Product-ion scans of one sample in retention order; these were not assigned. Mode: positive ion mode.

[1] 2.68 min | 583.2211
Dominant	407.1880; 583.2208
Minor	349.1812; 408.1894
Trace	120.0739; 133.0613; 176.0898; 195.0748; 242.0807; 277.1119; 327.0241; 387.2103; 407.1203; 409.1913; 416.2750; 451.2095; 475.9901; 478.3491; 562.6476; 580.2587; 580.3149; 581.1210

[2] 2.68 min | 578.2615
Dominant	133.0847; 385.2071; 407.1877; 578.2623
Major	386.2127
Minor	89.0603; 103.0395; 131.0568; 145.0080; 165.1119; 175.0925; 225.0383; 228.0765; 234.0101; 240.9250; 268.1440; 339.1984; 379.3047; 507.1405; 512.6962; 531.0691; 572.9683

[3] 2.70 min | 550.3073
Dominant	371.2257
Major	133.0851; 372.2294; 393.2082; 550.3049
Minor	89.0587; 177.1094; 373.2391; 451.2148; 473.1955
Trace	145.0513; 208.0424; 221.1334; 274.0015; 323.1110; 370.8239; 378.1092; 382.7675; 437.2406; 465.1888; 548.1404; 548.1751

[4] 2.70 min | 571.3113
Dominant	571.3111
Major	393.2100; 569.2400
Minor	103.0423; 127.1202; 146.1054; 147.0689; 169.0974; 186.0758; 209.0547; 239.0887; 376.0952; 394.2085; 397.1974; 405.9862; 449.1569; 462.9897; 479.2930; 506.2783; 529.0303; 568.2742; 569.1254

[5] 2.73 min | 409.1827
Dominant	409.1829
Minor	407.1873
Trace	123.0757; 136.0733; 146.0412; 159.0332; 163.0264; 173.0591; 194.1214; 201.1243; 208.1090; 247.1296; 251.1021; 279.0988; 302.2934; 314.0958; 318.8148; 320.1173; 348.0762; 350.1859; 392.1317; 393.1597

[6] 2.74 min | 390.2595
Dominant	371.2272
Major	89.0590; 133.0857; 177.1115; 372.2303
Minor	205.0910; 388.2536
Trace	87.0440; 90.0627; 134.0887; 178.1142; 221.1376; 222.1426; 239.1494; 265.1648; 283.1749; 327.2008; 373.2324

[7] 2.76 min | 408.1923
Dominant	349.1834; 408.1917
Minor	350.1856

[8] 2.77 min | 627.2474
Dominant	451.2145; 627.2464
Minor	393.2090; 452.2185; 624.0364
Trace	233.0683; 251.0787; 394.2149; 419.0024; 430.2446; 453.2225; 624.3063; 625.0339

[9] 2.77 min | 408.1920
Dominant	349.1840; 408.1913
Minor	350.1874

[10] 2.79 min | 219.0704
Dominant	219.0707
Major	139.0516; 190.0676
Minor	146.0404; 148.0582; 152.0618; 159.0533; 161.0647; 168.0540
Trace	124.9883; 128.0402; 129.0858; 133.0133; 135.0478; 137.0322; 155.0478; 169.0538; 177.0595; 179.0028; 181.0577; 191.0713; 207.0534

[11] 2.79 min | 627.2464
Dominant	451.2148; 627.2448
Major	452.2190; 624.0345
Minor	393.2099; 453.2215
Trace	89.0595; 98.9761; 133.0842; 283.0277; 289.9444; 292.9275; 296.1006; 349.1893; 394.1971; 452.1743; 477.9927; 536.8558; 542.0146; 623.0302; 624.2921; 625.0412

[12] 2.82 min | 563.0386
Dominant	293.0136
Minor	108.0446; 115.0811; 149.1031; 156.0105; 204.0817; 223.0840; 226.0025; 242.0967; 271.0295; 272.0328; 294.0109; 295.0156; 310.0944; 311.0328; 319.0169; 327.0771; 345.0106; 350.0662; 351.0438; 431.6766; 453.2072

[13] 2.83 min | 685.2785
Dominant	415.2539
Major	416.2568
Minor	89.0590; 133.0855; 156.0112; 177.1117; 271.0313
Trace	134.0895; 221.1386; 265.1646; 272.0372; 283.1760; 309.1922; 327.1981; 371.2293; 417.2577

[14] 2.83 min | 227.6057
Dominant	161.0655; 183.0772; 205.0915
Major	139.0520; 145.0170; 163.0268; 207.0543
Minor	119.0024; 126.0427; 148.0596; 174.0731; 181.0402; 189.0439; 196.0849; 206.0934; 225.0630
Trace	82.8943; 140.8987; 162.0630

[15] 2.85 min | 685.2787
Dominant	415.2538
Major	133.0850
Minor	89.0598; 156.0120; 177.1112; 271.0323; 416.2572; 417.2564; 511.2027
Trace	134.0887; 157.0124; 189.0406; 221.1340; 239.1438; 272.0320; 273.0275; 277.0927; 309.1912; 327.2025; 397.2467; 453.1861; 512.2055

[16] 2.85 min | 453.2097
Dominant	451.2148
Minor	393.2087; 453.2130
Trace	394.2138

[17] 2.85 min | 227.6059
Dominant	161.0659; 205.0896; 207.0537
Major	163.0269; 183.0793
Minor	117.0396; 145.0184; 163.0535; 174.0695; 177.0417; 181.0354; 184.0849; 189.0478; 205.0627; 225.0677
Trace	119.0005; 122.0412; 152.0554; 180.1109; 181.9479; 188.0305; 196.0802

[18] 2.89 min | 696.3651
Dominant	525.2899; 696.3655
Major	89.0598; 133.0863; 503.3034
Minor	177.1103; 504.3093; 526.2898
Trace	87.0436; 120.0864; 134.0864; 220.1129; 239.1479; 285.0321; 347.9597; 425.1322; 509.1547; 526.0217; 534.0106; 552.1956; 582.4666; 605.7036

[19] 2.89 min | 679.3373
Dominant	503.3060
Major	133.0848
Minor	89.0604; 177.1116; 504.3071
Trace	82.1152; 87.0423; 121.0996; 126.0537; 221.1408; 273.1184; 309.1787; 317.0877; 353.2072; 393.9615; 396.1385; 397.2344; 399.0785; 459.2863; 505.3268; 525.8677; 579.2532

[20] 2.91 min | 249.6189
Dominant	227.1040
Major	161.0656; 163.0289; 183.0783; 205.0911; 207.0536; 233.0689
Minor	139.0502; 145.0180; 174.0734; 189.0425; 196.0885
Trace	89.0581; 152.0595; 218.1062; 234.0777; 240.1139

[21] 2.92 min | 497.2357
Dominant	495.2406; 497.2355
Minor	437.2363
Trace	249.1164; 438.2395

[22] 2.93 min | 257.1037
Dominant	257.1019
Major	147.0371; 160.0447
Minor	89.0607; 116.9645; 132.9616; 152.0602; 161.0657; 176.9924; 178.9957; 181.0591; 182.0603; 183.0811; 204.0721; 205.0145; 205.0912; 226.0816; 227.1025; 233.0706; 234.0949; 235.0907; 249.0433

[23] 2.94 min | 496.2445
Dominant	437.2360; 496.2448
Minor	438.2403

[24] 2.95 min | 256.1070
Dominant	256.1083
Major	183.0776
Minor	139.0491; 146.0350; 155.0455; 159.0483; 161.0666; 168.0573; 196.0905; 205.0896; 207.0531; 227.1034; 247.0991
Trace	126.0421; 141.0489; 148.0584; 163.0281; 174.0685; 177.0578; 222.0233; 225.0869; 228.1184

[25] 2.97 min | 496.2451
Dominant	437.2362; 496.2440
Minor	438.2429
Trace	269.1120; 439.2371

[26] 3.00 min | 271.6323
Dominant	249.1180; 251.0783
Major	145.0167; 161.0638; 163.0273; 183.0780; 189.0423; 205.0896; 207.0537; 227.1042; 233.0696
Minor	89.0585; 139.0528; 174.0772; 196.0851
Trace	181.0384; 218.0981; 225.0634; 240.1212; 252.0844

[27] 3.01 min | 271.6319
Dominant	249.1174
Major	183.0793; 207.0533; 227.1040; 233.0709; 251.0791
Minor	89.0617; 145.0175; 152.0602; 161.0650; 163.0278; 174.0723; 181.0408; 189.0426; 196.0836; 205.0919; 218.0968; 225.0666; 240.1139
Trace	208.0571; 234.0690; 270.1281

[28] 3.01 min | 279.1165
Dominant	168.0565; 227.1015; 279.1140
Major	120.0798; 138.0324; 139.0494; 147.0403; 161.0620; 183.0798; 196.0836; 204.0703; 205.0153; 205.0944; 249.1171
Minor	86.0949; 155.0470; 181.0659; 203.0751; 207.0514; 218.0881; 249.0478; 277.0998

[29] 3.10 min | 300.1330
Dominant	300.1332
Minor	146.0400; 160.0438; 161.0609; 168.0531; 181.0626; 183.0788; 205.0908; 225.0917; 227.1059; 249.1178
Trace	89.0578; 145.0175; 155.0466; 189.0424; 196.0830; 203.0763; 204.0788; 227.0598; 233.0659; 240.1152; 251.0839

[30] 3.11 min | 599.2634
Dominant	599.2626
Minor	233.0732; 293.1425; 597.2776
Trace	143.0648; 159.0311; 189.0435; 207.0523; 248.0418; 331.9604; 347.1389; 365.0107; 370.1266; 392.4232; 404.1082; 411.9728; 437.2166; 449.1689; 491.8778; 539.2579; 583.3161; 587.3470

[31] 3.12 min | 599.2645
Dominant	597.2727
Major	599.2682
Minor	481.2632; 539.2670; 540.2709
Trace	251.0745; 422.0819; 482.2635; 541.2704; 597.0906

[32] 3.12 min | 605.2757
Dominant	605.2750
Minor	89.0596
Trace	133.0850; 195.0589; 197.0643; 203.0741; 239.0804; 257.1426; 266.9107; 278.1062; 293.1477; 386.0807; 397.1633; 397.2447; 415.1628; 463.0514; 471.2692; 545.1012; 547.3222; 591.3585; 602.2362; 603.2323

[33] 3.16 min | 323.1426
Dominant	89.0599; 323.1473
Major	138.0382; 146.0415; 147.0444; 155.0471; 160.0443; 163.0295; 174.0752; 178.9987; 181.0618; 189.0417; 203.0759; 204.0660; 205.0131; 222.0163; 247.0993; 249.0405; 251.0851; 293.0711
Minor	190.1128; 263.0525

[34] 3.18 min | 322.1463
Dominant	322.1465
Minor	146.0430; 147.0366; 168.0540; 181.0627; 183.0792; 203.0771; 271.1257; 277.0949
Trace	103.0395; 159.0466; 166.0915; 174.0750; 182.0570; 196.0844; 204.0762; 205.0936; 207.0551; 227.1015; 249.1125; 251.0768; 269.1118

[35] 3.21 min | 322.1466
Dominant	322.1469
Minor	89.0590; 137.0362; 159.0496; 164.9552; 166.0939; 168.0547; 174.0727; 181.0648; 185.0725; 188.0634; 203.0711; 207.0572; 216.0948; 218.0992; 225.0860; 251.0865; 257.1052; 271.1360; 277.0883; 293.1469; 303.1062

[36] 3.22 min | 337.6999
Dominant	89.0590; 133.0855; 144.0774; 166.0897; 315.1576
Major	163.0280; 177.1126; 188.1035; 189.0447; 207.0517; 218.1013; 232.1294; 233.0709; 251.0797; 277.0950; 329.1853
Minor	145.0153; 161.0649; 196.0864; 210.1175; 240.1143; 315.6566

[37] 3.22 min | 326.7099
Dominant	89.0587; 133.0867
Major	177.1116
Minor	80.0538; 124.0808; 144.0777; 155.0994; 166.0895; 188.1033; 199.1248; 221.1376; 318.1992
Trace	90.0621; 102.0689; 146.0929; 168.1089; 178.1113; 188.0728; 200.1276; 210.1196; 265.1629; 309.1896

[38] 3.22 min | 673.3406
Dominant	673.3398
Trace	213.0876; 247.1714; 255.2119; 292.0037; 293.0471; 363.9474; 374.9546; 397.9282; 525.6030; 567.1174; 622.0266; 634.3655; 638.6216; 671.3528

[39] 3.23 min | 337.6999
Dominant	89.0591; 133.0850; 144.0772; 166.0892; 188.1026
Major	163.0276; 177.1131; 210.1166; 233.0691; 251.0790; 277.0973; 315.1554; 315.6562; 329.1884
Minor	90.0616; 181.0391; 189.0448; 196.0866; 207.0544; 232.1327; 293.1409; 321.1256

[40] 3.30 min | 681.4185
Dominant	89.0590; 133.0858; 679.4097
Major	177.1113
Minor	87.0434; 131.0689; 175.0966; 221.1384; 265.1641; 309.1903; 353.2192; 397.2402; 441.2668; 681.4153
Trace	90.0611; 103.0382; 117.0919; 134.0882; 219.1225; 327.2023; 485.2943; 635.3846

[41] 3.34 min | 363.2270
Dominant	89.0588; 133.0854; 177.1118
Major	102.0671; 124.0804; 155.0988
Minor	80.0542; 87.0428; 134.0882; 146.0930; 178.1150; 199.1250; 221.1384
Trace	90.0622; 107.0704; 111.0732; 131.0682; 164.1039; 168.1079; 175.0948; 195.1202; 283.1740

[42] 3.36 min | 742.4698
Dominant	740.4644
Major	89.0593; 133.0848
Minor	177.1117; 723.4387; 724.4426; 742.4699
Trace	87.0434; 90.0629; 131.0687; 134.0889; 175.0981; 221.1383; 265.1677; 309.1916; 725.4449

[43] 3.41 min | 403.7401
Dominant	89.0590; 133.0853; 188.1032; 395.2278
Major	144.0777; 166.0903; 177.1122; 210.1152; 221.1393; 232.1304; 395.7290
Minor	134.0884; 155.0998; 175.0937; 199.1277; 254.1427; 276.1593; 373.2146; 384.2400; 384.7368; 392.7494; 396.2331

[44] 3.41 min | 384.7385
Dominant	89.0591; 133.0851
Major	80.0539; 124.0799; 155.0990; 177.1126
Minor	87.0429; 90.0623; 102.0678; 134.0894; 146.0927; 199.1231; 221.1381; 243.1504
Trace	103.0396; 107.0704; 111.0716; 113.0573; 142.0906; 164.1036; 175.0971; 265.1594

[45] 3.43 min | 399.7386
Dominant	89.0588; 103.0381; 133.0847; 177.1105
Major	188.1037; 221.1381; 243.1482; 384.2383
Minor	131.0726; 146.0979; 151.0655; 155.1011; 166.0863; 178.1168; 190.1254; 195.0957; 210.1186; 228.1338; 232.1400; 265.1710; 384.7481; 392.7409

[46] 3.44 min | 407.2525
Dominant	89.0589; 133.0859
Major	80.0543; 102.0668; 155.0983; 177.1112
Minor	87.0420; 111.0727; 124.0808; 131.0688; 146.0953; 164.1030; 168.1060; 199.1261; 221.1379; 243.1525
Trace	90.0618; 103.0393; 125.0847; 134.0877; 199.1579; 265.1661

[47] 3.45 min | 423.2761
Dominant	89.0586; 133.0862
Major	166.0893; 177.1111; 188.1032; 210.1148; 221.1401; 232.1307; 406.2517; 417.2413
Minor	103.0376; 134.0916; 144.0772; 199.1267; 233.0711; 243.1530; 254.1408; 262.1203; 265.1588; 283.1793; 406.7494; 417.7337

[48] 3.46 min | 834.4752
Dominant	834.4747
Minor	830.5276
Trace	133.0835; 241.0990; 268.2074; 296.3335; 358.1569; 380.2562; 381.1628; 387.2094; 415.3716; 434.9942; 547.1870; 562.8616; 564.1216; 622.0083; 775.7632; 793.4945; 814.9023; 830.4795; 831.5190; 832.5436

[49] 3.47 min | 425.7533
Dominant	89.0588; 133.0865; 417.2405
Major	144.0758; 166.0905; 177.1117; 188.1022; 210.1167; 232.1307; 417.7458
Minor	103.0389; 134.0874; 151.0661; 173.0784; 175.0967; 221.1385; 254.1396; 265.1640; 298.1680; 406.2480; 406.7430; 418.2404

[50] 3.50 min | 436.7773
Dominant	89.0587; 133.0858; 177.1119
Major	166.0923; 188.1023; 221.1384; 435.2189
Minor	87.0429; 90.0611; 102.0672; 124.0801; 131.0689; 144.0775; 155.1002; 199.1264; 210.1126; 219.1230; 232.1331; 243.1513; 265.1667; 428.2673; 428.7653

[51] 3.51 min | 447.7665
Dominant	89.0595; 133.0851; 177.1080
Major	144.0775; 166.0898; 188.1049; 193.0509; 221.1377; 232.1311; 254.1450
Minor	87.0425; 103.0376; 119.0596; 124.0811; 173.0778; 195.0950; 210.1142; 428.2698; 428.7610; 437.2786; 439.2488; 439.7585

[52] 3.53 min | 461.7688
Dominant	89.0589; 133.0849
Major	144.0752; 166.0918; 177.1116; 188.1034; 221.1387; 232.1304
Minor	87.0431; 102.0671; 107.0681; 124.0784; 134.0923; 155.0997; 178.1209; 199.1242; 208.1412; 210.1167; 223.1475; 254.1353; 450.2687; 450.7854

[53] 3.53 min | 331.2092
Dominant	331.2086
Major	255.1113; 301.1176
Minor	101.0589; 209.1132; 227.1153; 239.1150; 308.2177; 329.1916
Trace	121.0166; 127.0835; 131.0973; 169.0780; 171.0925; 187.1113; 189.0235; 190.9600; 206.2347; 216.8725; 222.0155; 227.0809; 281.0444

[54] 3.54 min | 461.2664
Dominant	89.0589; 133.0842
Major	177.1112; 188.1028; 199.1235; 221.1377
Minor	87.0423; 102.0661; 124.0804; 134.0882; 144.0786; 146.0947; 155.0976; 166.0922; 210.1169; 232.1317; 243.1520; 254.1416; 265.1634; 450.2770; 458.7902; 461.2719

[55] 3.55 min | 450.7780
Dominant	89.0596; 133.0848; 177.1128
Major	155.0991
Minor	80.0534; 87.0413; 102.0667; 134.0859; 142.0900; 199.1288; 221.1352; 232.1308; 243.1530; 327.2009; 439.7615
Trace	91.0621; 144.9581; 177.0600; 320.1252; 320.6752; 393.9411; 449.2504

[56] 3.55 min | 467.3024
Dominant	89.0584; 133.0873; 144.0775
Major	80.0536; 103.0361; 177.1108; 210.1143; 221.1376; 232.1300; 450.2740; 450.7778; 458.7810; 461.2573; 461.7638; 465.2293
Minor	122.0353; 131.0661; 188.1049; 254.1055; 328.1543; 417.2698; 465.2906

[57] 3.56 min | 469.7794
Dominant	89.0581; 133.0833; 166.0920
Major	177.1146; 188.1012; 210.1161; 461.2724; 461.7710; 462.2810
Minor	87.0406; 134.0851; 140.0467; 178.1204; 199.1224; 221.1405; 232.1279; 233.0673; 262.1313; 298.1633; 349.2041; 439.7262; 467.2906

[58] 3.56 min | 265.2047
Dominant	265.2045
Major	235.1772; 244.1792
Minor	79.0533; 80.9483; 109.1000; 112.0692; 150.1283; 161.1322; 173.1306; 180.0305; 196.1157; 198.1599; 199.1605; 200.0000; 204.1188; 207.1633; 215.1758; 226.1268; 241.0980; 256.1988
Trace	141.0229

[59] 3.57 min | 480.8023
Dominant	89.0592; 133.0848; 177.1113
Major	144.0758; 166.0920; 188.1027; 199.1263; 221.1386; 479.2513
Minor	124.0827; 134.0884; 146.0948; 155.0987; 210.1182; 232.1285; 243.1543; 254.1474; 265.1677; 287.1748; 472.2897; 472.7936; 476.3062

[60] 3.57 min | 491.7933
Dominant	89.0580; 133.0857; 166.0908; 177.1127; 483.2779
Major	80.0521; 144.0730; 188.1013; 210.1147; 221.1402; 232.1316; 254.1418; 265.1660; 276.1595; 483.7854; 484.2833; 491.7975
Minor	146.0915; 263.1062; 439.2505; 472.2910; 480.7969

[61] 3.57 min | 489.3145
Dominant	89.0584; 133.0847; 483.2798
Major	144.0768; 166.0894; 177.1141; 221.1413
Minor	87.0420; 178.1171; 188.1008; 207.0436; 210.1109; 232.1285; 276.1551; 459.2845; 480.8035; 481.2828; 481.3168; 481.7924; 482.3995; 484.2755; 487.2285

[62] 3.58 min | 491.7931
Dominant	133.0866; 483.2795
Major	89.0585; 177.1098; 232.1276; 265.1677; 276.1577; 483.7849
Minor	144.0793; 166.0905; 175.1002; 193.0490; 210.1159; 221.1414; 254.1441; 450.7753; 480.8105; 481.3013; 481.7997; 484.2827; 489.3746; 490.2590

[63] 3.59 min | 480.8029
Dominant	89.0579; 133.0861
Major	87.0428; 144.0771; 177.1121; 199.1234; 221.1401; 479.2469
Minor	90.0619; 146.0926; 155.0984; 166.0876; 175.0979; 188.1055; 210.1194; 225.0899; 239.1511; 243.1493; 254.1448; 265.1647; 410.2685; 460.2547

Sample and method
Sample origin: Homo sapiens
Mass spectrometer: maXis
Study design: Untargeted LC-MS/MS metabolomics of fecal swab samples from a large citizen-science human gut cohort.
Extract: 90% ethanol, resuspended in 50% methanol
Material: feces
Clinical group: unhealthy (not otherwise specified)
Dataset: AmericanGut3K dataset
MassIVE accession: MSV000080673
